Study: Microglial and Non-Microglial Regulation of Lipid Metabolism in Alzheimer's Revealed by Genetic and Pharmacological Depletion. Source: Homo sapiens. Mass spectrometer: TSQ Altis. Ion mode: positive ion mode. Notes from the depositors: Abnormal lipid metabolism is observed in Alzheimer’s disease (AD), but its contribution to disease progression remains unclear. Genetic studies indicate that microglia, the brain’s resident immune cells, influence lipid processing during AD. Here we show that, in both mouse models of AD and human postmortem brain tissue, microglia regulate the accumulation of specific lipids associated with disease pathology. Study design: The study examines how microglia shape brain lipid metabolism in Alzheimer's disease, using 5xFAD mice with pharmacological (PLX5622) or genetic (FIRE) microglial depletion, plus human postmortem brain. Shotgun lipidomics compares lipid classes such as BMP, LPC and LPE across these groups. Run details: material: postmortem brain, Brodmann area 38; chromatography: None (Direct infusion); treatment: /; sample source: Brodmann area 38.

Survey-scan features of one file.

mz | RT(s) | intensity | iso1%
593.0 | 5 | 1.7e6 | -
596.0 | 6 | 3.5e6 | -
596.8 | 6 | 2.5e6 | -
569.8 | 7 | 1.6e6 | -
579.9 | 8 | 1.8e6 | -
560.1 | 8 | 1.3e6 | -
557.7 | 9 | 8.2e5 | -
587.0 | 10 | 2.1e6 | -
579.3 | 10 | 1.7e6 | -
571.9 | 12 | 1.3e6 | -
573.0 | 13 | 1.7e6 | -
593.7 | 14 | 2.2e6 | -
585.1 | 14 | 2.2e6 | -
584.1 | 14 | 2.0e6 | -
596.0 | 15 | 3.2e6 | -
542.9 | 15 | 1.0e6 | -
588.0 | 16 | 1.5e6 | -
596.4 | 17 | 2.9e6 | -
598.3 | 17 | 2.6e6 | -
583.8 | 17 | 1.9e6 | -
570.5 | 17 | 1.7e6 | -
568.5 | 17 | 1.3e6 | -
576.6 | 18 | 2.2e6 | -
578.7 | 18 | 1.6e6 | -
567.9 | 18 | 8.4e5 | -
556.0 | 18 | 8.2e5 | -
541.6 | 18 | 5.5e5 | -
487.3 | 21 | 1.7e6 | -
482.2 | 22 | 9.7e5 | -
483.3 | 22 | 6.9e5 | -
514.0 | 22 | 2.2e5 | -
361.2 | 22 | 3.5e6 | -
546.3 | 22 | 2.2e6 | -
545.3 | 22 | 1.8e6 | -
481.3 | 22 | 1.4e6 | -
384.2 | 22 | 1.2e6 | -
570.4 | 22 | 4.2e5 | -
597.5 | 23 | 2.9e6 | -
413.2 | 23 | 1.6e6 | -
501.3 | 23 | 8.5e5 | -
460.2 | 23 | 6.9e5 | -
572.9 | 23 | 4.8e5 | -
518.2 | 24 | 1.5e6 | -
259.0 | 24 | 1.4e6 | -
517.2 | 24 | 1.2e6 | -
453.2 | 24 | 1.1e6 | -
566.7 | 24 | 7.5e5 | -
303.1 | 25 | 2.2e6 | -
438.2 | 25 | 1.9e6 | -
304.1 | 25 | 1.8e6 | -
468.1 | 25 | 1.4e6 | -
466.1 | 25 | 8.4e5 | -
515.3 | 25 | 7.2e5 | -
540.9 | 25 | 6.0e5 | -
554.0 | 25 | 2.0e5 | -
590.4 | 26 | 1.9e6 | -
377.1 | 26 | 1.8e6 | -
532.3 | 26 | 1.8e6 | 56
428.2 | 26 | 9.2e5 | -
248.1 | 26 | 8.2e5 | -
535.4 | 26 | 7.1e5 | -
462.2 | 26 | 4.0e5 | -
309.1 | 26 | 2.3e6 | 28
311.1 | 26 | 2.1e6 | -
521.3 | 26 | 1.4e6 | -
308.1 | 26 | 1.3e6 | -
389.1 | 26 | 1.3e6 | -
541.3 | 26 | 1.2e6 | -
482.3 | 26 | 1.0e6 | -
443.2 | 26 | 9.1e5 | -
336.1 | 26 | 6.5e5 | -
334.2 | 26 | 6.2e5 | -
374.2 | 26 | 4.2e5 | -
558.1 | 26 | 4.1e5 | -
583.4 | 27 | 2.1e6 | -
584.4 | 27 | 1.9e6 | -
585.3 | 27 | 1.8e6 | -
486.2 | 27 | 1.3e6 | -
208.0 | 27 | 1.2e6 | -
312.1 | 27 | 9.9e5 | -
487.3 | 27 | 7.8e5 | -
563.7 | 27 | 6.0e5 | -
346.1 | 27 | 5.4e5 | -
500.1 | 27 | 3.8e5 | -
287.1 | 28 | 3.1e6 | -
405.1 | 28 | 3.1e6 | 25
588.9 | 28 | 2.0e6 | -
591.6 | 28 | 1.7e6 | -
224.0 | 28 | 1.4e6 | -
323.1 | 28 | 1.3e6 | -
432.2 | 28 | 1.1e6 | -
474.3 | 28 | 9.9e5 | -
475.2 | 28 | 5.4e5 | -
393.2 | 29 | 3.1e6 | 28
465.2 | 29 | 2.0e6 | 27
383.1 | 29 | 1.4e6 | -
395.2 | 29 | 1.2e6 | -
391.2 | 29 | 1.1e6 | -
559.4 | 29 | 1.1e6 | -
589.3 | 29 | 1.0e6 | -
397.2 | 29 | 9.0e5 | -
388.2 | 29 | 8.9e5 | -
382.2 | 29 | 8.8e5 | -
479.1 | 29 | 8.3e5 | -
234.0 | 29 | 8.1e5 | -
404.2 | 29 | 7.0e5 | -
390.2 | 29 | 6.4e5 | -
484.1 | 29 | 6.0e5 | -
396.2 | 29 | 5.6e5 | -
401.2 | 29 | 5.4e5 | -
386.2 | 29 | 4.8e5 | -
278.1 | 29 | 4.7e5 | -
408.2 | 29 | 3.6e5 | -
319.1 | 30 | 2.5e6 | -
320.1 | 30 | 1.6e6 | -
295.1 | 30 | 1.6e6 | -
402.2 | 30 | 1.3e6 | 38
580.4 | 30 | 1.3e6 | -
442.2 | 30 | 1.1e6 | -
248.1 | 30 | 1.1e6 | -
530.3 | 30 | 1.0e6 | -
506.3 | 30 | 1.0e6 | -
508.3 | 30 | 9.3e5 | -
294.1 | 30 | 8.1e5 | -
340.1 | 30 | 5.7e5 | -
533.9 | 30 | 3.7e5 | -
413.2 | 30 | 1.4e6 | -
371.1 | 30 | 1.3e6 | -
463.3 | 30 | 1.2e6 | -
527.3 | 30 | 1.1e6 | -
528.3 | 30 | 1.1e6 | -
414.1 | 30 | 1.0e6 | -
464.2 | 30 | 8.9e5 | -
594.5 | 30 | 8.4e5 | -
490.3 | 30 | 6.6e5 | -
597.4 | 31 | 2.2e6 | -
347.1 | 31 | 1.7e6 | -
570.5 | 31 | 1.5e6 | -
427.3 | 31 | 1.1e6 | -
226.0 | 31 | 1.0e6 | -
577.2 | 31 | 9.2e5 | -
276.1 | 31 | 8.2e5 | -
462.2 | 31 | 7.9e5 | -
512.3 | 31 | 6.5e5 | -
346.2 | 31 | 5.2e5 | -
428.2 | 31 | 5.1e5 | -
543.6 | 31 | 2.9e5 | -
571.4 | 32 | 1.6e6 | -
574.4 | 32 | 1.5e6 | 55
525.2 | 32 | 1.3e6 | -
423.3 | 32 | 1.3e6 | -
572.1 | 32 | 1.3e6 | -
488.3 | 32 | 1.3e6 | -
570.2 | 32 | 1.1e6 | -
399.2 | 32 | 1.1e6 | -
312.1 | 32 | 1.1e6 | -
398.2 | 32 | 1.0e6 | -
584.9 | 32 | 4.7e5 | -
201.0 | 33 | 2.5e6 | -
567.3 | 33 | 2.0e6 | -
315.1 | 33 | 1.3e6 | -
503.2 | 33 | 1.3e6 | -
568.3 | 33 | 1.2e6 | -
381.2 | 33 | 1.2e6 | -
238.0 | 33 | 1.2e6 | -
573.0 | 33 | 1.1e6 | -
461.3 | 33 | 1.1e6 | -
368.2 | 33 | 9.5e5 | -
316.1 | 33 | 9.4e5 | -
202.0 | 33 | 8.3e5 | -
410.2 | 33 | 5.6e5 | -
511.8 | 33 | 3.1e5 | -
335.1 | 34 | 3.6e6 | 27
450.3 | 34 | 2.0e6 | -
451.1 | 34 | 1.7e6 | 36
532.3 | 34 | 1.5e6 | -
582.2 | 34 | 1.4e6 | -
533.3 | 34 | 1.3e6 | -
579.4 | 34 | 1.2e6 | -
578.4 | 34 | 1.1e6 | -
580.1 | 34 | 1.0e6 | -
411.2 | 34 | 9.3e5 | -
224.0 | 34 | 8.3e5 | -
412.2 | 34 | 4.3e5 | -
460.3 | 34 | 4.2e5 | -
283.1 | 34 | 2.4e6 | -
553.3 | 34 | 2.3e6 | -
592.4 | 34 | 2.0e6 | -
446.2 | 34 | 1.8e6 | -
593.3 | 34 | 1.5e6 | -
505.3 | 34 | 1.5e6 | -
370.2 | 34 | 1.1e6 | -
555.1 | 34 | 6.9e5 | -
560.1 | 34 | 6.7e5 | -
420.2 | 34 | 6.5e5 | -
293.1 | 35 | 3.0e6 | 25
469.2 | 35 | 2.8e6 | 38
333.1 | 35 | 2.1e6 | 28
295.1 | 35 | 1.4e6 | -
415.1 | 35 | 1.2e6 | -
414.2 | 35 | 1.1e6 | -
372.2 | 35 | 8.5e5 | -
556.7 | 35 | 5.1e5 | -
222.1 | 35 | 5.0e5 | -
444.3 | 35 | 4.6e5 | -
416.3 | 36 | 1.6e6 | -
306.1 | 36 | 1.3e6 | -
577.5 | 36 | 1.1e6 | -
558.0 | 36 | 8.0e5 | -
356.2 | 36 | 7.8e5 | -
561.7 | 36 | 5.3e5 | -
535.7 | 36 | 5.2e5 | -
569.3 | 37 | 2.0e6 | -
419.2 | 37 | 1.9e6 | -
353.1 | 37 | 1.9e6 | 37
313.1 | 37 | 1.8e6 | 30
418.3 | 37 | 1.7e6 | -
468.1 | 37 | 1.6e6 | -
568.3 | 37 | 1.3e6 | -
574.0 | 37 | 1.2e6 | -
575.0 | 37 | 1.0e6 | 50
272.1 | 37 | 8.2e5 | -
488.3 | 37 | 7.6e5 | -
358.2 | 37 | 3.2e5 | -
553.3 | 38 | 1.6e6 | -
214.1 | 38 | 1.4e6 | -
325.1 | 38 | 1.3e6 | -
388.2 | 38 | 1.2e6 | -
389.1 | 38 | 1.0e6 | -
554.3 | 38 | 1.0e6 | -
406.2 | 38 | 8.5e5 | -
425.2 | 38 | 6.4e5 | -
424.2 | 38 | 4.4e5 | -
421.2 | 38 | 2.7e6 | 42
351.1 | 38 | 2.1e6 | 24
522.4 | 38 | 1.7e6 | -
465.2 | 38 | 1.4e6 | 40
532.3 | 38 | 1.2e6 | -
485.3 | 38 | 8.6e5 | -
209.0 | 39 | 3.1e6 | -
551.3 | 39 | 2.1e6 | -
596.5 | 39 | 1.9e6 | -
247.1 | 39 | 1.6e6 | -
552.4 | 39 | 1.5e6 | -
407.2 | 39 | 1.5e6 | -
549.4 | 39 | 1.4e6 | -
348.2 | 39 | 1.3e6 | -
458.2 | 39 | 1.1e6 | -
550.4 | 39 | 1.1e6 | -
438.2 | 39 | 1.1e6 | -
208.1 | 39 | 4.5e5 | -
412.2 | 39 | 3.5e5 | -
484.8 | 39 | 2.5e5 | -
541.2 | 40 | 1.4e6 | -
497.2 | 40 | 1.1e6 | 34
380.2 | 40 | 1.1e6 | -
378.2 | 40 | 9.5e5 | -
542.1 | 40 | 8.3e5 | -
345.1 | 40 | 8.2e5 | -
543.2 | 40 | 8.0e5 | -
411.2 | 40 | 6.6e5 | -
499.2 | 40 | 4.1e5 | -
346.1 | 40 | 4.1e5 | -
563.4 | 41 | 3.5e6 | 58
562.4 | 41 | 3.2e6 | -
518.2 | 41 | 2.1e6 | 41
218.0 | 41 | 1.8e6 | -
323.1 | 41 | 1.6e6 | -
565.3 | 41 | 1.5e6 | -
266.1 | 41 | 1.5e6 | -
566.4 | 41 | 1.5e6 | -
420.2 | 41 | 1.3e6 | -
561.5 | 41 | 1.3e6 | -
570.5 | 41 | 1.1e6 | -
375.2 | 41 | 9.2e5 | -
374.2 | 41 | 5.3e5 | -
220.1 | 41 | 5.2e5 | -
292.1 | 41 | 4.9e5 | -
568.8 | 41 | 4.5e5 | -
527.7 | 41 | 3.8e5 | -
307.1 | 42 | 3.6e6 | 20
585.3 | 42 | 1.9e6 | -
361.1 | 42 | 1.8e6 | 39
503.3 | 42 | 1.6e6 | -
588.4 | 42 | 1.4e6 | -
402.3 | 42 | 1.3e6 | -
440.1 | 42 | 1.3e6 | -
589.4 | 42 | 1.3e6 | -
441.2 | 42 | 1.0e6 | -
403.2 | 42 | 9.9e5 | -
404.2 | 42 | 6.7e5 | -
275.1 | 42 | 3.1e6 | -
586.1 | 42 | 2.0e6 | -
587.0 | 42 | 1.9e6 | -
588.9 | 42 | 1.8e6 | -
590.5 | 42 | 1.6e6 | -
387.1 | 42 | 1.5e6 | -
487.3 | 42 | 1.3e6 | -
282.0 | 42 | 1.2e6 | -
597.1 | 42 | 1.1e6 | -
488.2 | 42 | 1.1e6 | -
315.1 | 42 | 1.0e6 | -
587.5 | 42 | 9.7e5 | -
386.2 | 42 | 8.0e5 | -
473.2 | 42 | 7.3e5 | -
443.2 | 42 | 6.2e5 | -
316.1 | 42 | 5.9e5 | -
298.0 | 43 | 2.2e6 | -
435.2 | 43 | 2.1e6 | 39
335.1 | 43 | 2.0e6 | 30
201.0 | 43 | 1.9e6 | -
304.1 | 43 | 1.6e6 | -
583.3 | 43 | 1.6e6 | -
504.3 | 43 | 1.4e6 | -
584.5 | 43 | 1.3e6 | -
300.1 | 43 | 1.2e6 | -
507.3 | 43 | 1.2e6 | -
450.2 | 43 | 9.8e5 | -
306.1 | 43 | 8.4e5 | -
400.1 | 43 | 6.9e5 | -
540.4 | 43 | 6.8e5 | -
310.1 | 43 | 6.6e5 | -
394.2 | 43 | 5.8e5 | -
391.2 | 44 | 2.1e6 | 32
329.1 | 44 | 1.7e6 | -
521.3 | 44 | 1.6e6 | -
331.1 | 44 | 1.1e6 | -
474.3 | 44 | 1.1e6 | -
395.2 | 44 | 9.2e5 | -
475.2 | 44 | 7.1e5 | -
330.1 | 44 | 6.8e5 | -
476.2 | 44 | 4.6e5 | -
319.1 | 45 | 1.9e6 | -
318.1 | 45 | 1.8e6 | -
479.2 | 45 | 1.6e6 | -
494.3 | 45 | 9.9e5 | -
222.0 | 45 | 8.2e5 | -
401.2 | 45 | 6.0e5 | -
491.8 | 45 | 1.1e5 | -
423.9 | 45 | 6.0e4 | -
439.1 | 46 | 3.8e6 | -
531.2 | 46 | 2.9e6 | -
577.4 | 46 | 2.4e6 | -
582.4 | 46 | 2.2e6 | -
532.2 | 46 | 1.9e6 | -
389.2 | 46 | 1.7e6 | -
578.5 | 46 | 1.6e6 | -
579.4 | 46 | 1.6e6 | -
580.4 | 46 | 1.3e6 | -
325.1 | 46 | 1.3e6 | -
576.4 | 46 | 1.2e6 | -
390.2 | 46 | 1.1e6 | -
486.3 | 46 | 1.1e6 | -
460.2 | 46 | 5.8e5 | -
492.3 | 46 | 3.8e5 | -
500.1 | 46 | 2.8e5 | -
270.0 | 47 | 4.8e6 | -
271.1 | 47 | 3.1e6 | 22
552.4 | 47 | 2.1e6 | 52
266.1 | 47 | 1.4e6 | -
409.2 | 47 | 1.2e6 | 45
282.1 | 47 | 1.1e6 | -
315.1 | 47 | 1.0e6 | -
444.2 | 47 | 8.8e5 | -
565.7 | 47 | 6.9e5 | -
278.1 | 47 | 3.9e5 | -
478.3 | 47 | 1.4e6 | -
372.2 | 47 | 1.1e6 | -
371.1 | 47 | 9.6e5 | -
332.2 | 47 | 8.9e5 | -
505.3 | 47 | 7.7e5 | -
373.2 | 47 | 7.4e5 | -
408.2 | 47 | 5.9e5 | -
202.0 | 48 | 2.1e6 | -
479.2 | 48 | 1.7e6 | -
493.3 | 48 | 1.5e6 | -
234.1 | 48 | 1.4e6 | -
238.0 | 48 | 1.3e6 | -
359.2 | 48 | 1.1e6 | -
557.4 | 48 | 1.1e6 | -
375.2 | 48 | 9.6e5 | -
380.3 | 48 | 9.1e5 | -
236.0 | 48 | 6.7e5 | -
415.2 | 48 | 5.7e5 | -
539.5 | 48 | 5.0e5 | -
374.2 | 48 | 3.3e5 | -
513.8 | 48 | 2.0e5 | -
435.1 | 49 | 1.8e6 | -
203.0 | 49 | 1.5e6 | -
489.3 | 49 | 1.5e6 | 39
381.2 | 49 | 1.4e6 | 27
516.4 | 49 | 8.9e5 | -
340.2 | 49 | 6.2e5 | -
364.2 | 49 | 5.7e5 | -
555.6 | 49 | 4.7e5 | -
491.3 | 49 | 4.6e5 | -
208.0 | 49 | 3.9e5 | -
595.4 | 50 | 3.4e6 | -
456.0 | 50 | 2.6e6 | -
596.3 | 50 | 2.5e6 | -
